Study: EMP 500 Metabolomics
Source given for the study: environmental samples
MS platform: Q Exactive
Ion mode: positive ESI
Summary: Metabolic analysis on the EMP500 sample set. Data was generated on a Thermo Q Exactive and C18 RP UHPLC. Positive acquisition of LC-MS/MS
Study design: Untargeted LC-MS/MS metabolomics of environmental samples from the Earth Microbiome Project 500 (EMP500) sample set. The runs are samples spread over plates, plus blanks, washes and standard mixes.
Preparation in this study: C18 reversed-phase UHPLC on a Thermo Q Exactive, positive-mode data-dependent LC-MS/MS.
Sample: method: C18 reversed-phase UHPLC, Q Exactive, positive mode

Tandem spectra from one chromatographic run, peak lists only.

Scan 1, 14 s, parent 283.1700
80.948 ... 1750
96.922 ... 1046
98.919 ... 440
164.920 ... 10000
164.931 ... 4561
166.917 ... 487
178.946 ... 4722
222.879 ... 1104
224.876 ... 1249

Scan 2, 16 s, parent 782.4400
80.948 ... 10000
82.945 ... 2729
138.906 ... 1272
140.903 ... 793
196.865 ... 2981
198.862 ... 3269
200.859 ... 606
254.823 ... 2720
256.820 ... 4460
258.817 ... 1620
314.779 ... 873
372.738 ... 712
430.696 ... 706
432.693 ... 767

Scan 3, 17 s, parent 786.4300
80.948 ... 10000
82.945 ... 4680
138.906 ... 949
140.903 ... 1090
196.865 ... 2052
198.862 ... 3291
200.859 ... 1591
254.823 ... 1840
256.821 ... 3455
258.817 ... 3025
260.814 ... 840
316.776 ... 694
374.736 ... 531
434.691 ... 623

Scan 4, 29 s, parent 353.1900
86.096 ... 533
120.081 ... 498
134.081 ... 420
176.082 ... 736
191.081 ... 1615
234.087 ... 429
244.083 ... 2664
258.098 ... 608
262.093 ... 1564
276.109 ... 10000
277.111 ... 715

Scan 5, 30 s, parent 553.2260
127.032 ... 703
176.082 ... 534
184.090 ... 583
191.081 ... 1246
217.072 ... 465
229.071 ... 421
244.083 ... 2124
246.098 ... 4312
262.093 ... 1089
276.109 ... 10000
277.112 ... 690

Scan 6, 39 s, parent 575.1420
201.063 ... 6553
284.045 ... 2175
298.090 ... 759
302.055 ... 10000
303.058 ... 586
320.067 ... 2227
330.053 ... 1672
330.116 ... 4382
348.062 ... 1691
529.135 ... 1633

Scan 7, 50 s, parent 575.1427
246.098 ... 404
284.044 ... 1876
302.055 ... 10000
303.059 ... 490
320.066 ... 2024
330.050 ... 1373
348.061 ... 2236
529.136 ... 1544
547.147 ... 524

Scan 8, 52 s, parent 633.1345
203.092 ... 476
217.073 ... 500
246.098 ... 10000
247.102 ... 1150
268.079 ... 1056
323.991 ... 1289
356.018 ... 3894

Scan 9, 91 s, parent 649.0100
70.066 ... 1305
86.097 ... 475
202.085 ... 2094
244.084 ... 865
245.091 ... 1613
253.992 ... 1252
270.971 ... 1996
272.969 ... 2122
294.982 ... 5239
296.980 ... 5220
324.009 ... 10000
325.013 ... 942
326.007 ... 9658

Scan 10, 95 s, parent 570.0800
202.085 ... 2233
245.091 ... 1663
246.098 ... 463
264.960 ... 770
270.971 ... 465
294.982 ... 836
306.982 ... 986
324.009 ... 10000
325.011 ... 513

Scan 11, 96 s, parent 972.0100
202.085 ... 1478
245.091 ... 1567
294.982 ... 482
306.982 ... 555
324.009 ... 10000
325.012 ... 892
326.007 ... 4578

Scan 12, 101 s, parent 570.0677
70.065 ... 2119
174.066 ... 687
201.053 ... 2209
202.061 ... 5386
203.065 ... 764
215.139 ... 747
243.075 ... 2039
244.083 ... 10000
245.086 ... 1068
246.098 ... 2031
247.081 ... 865
281.969 ... 3140
321.993 ... 648
323.991 ... 6758
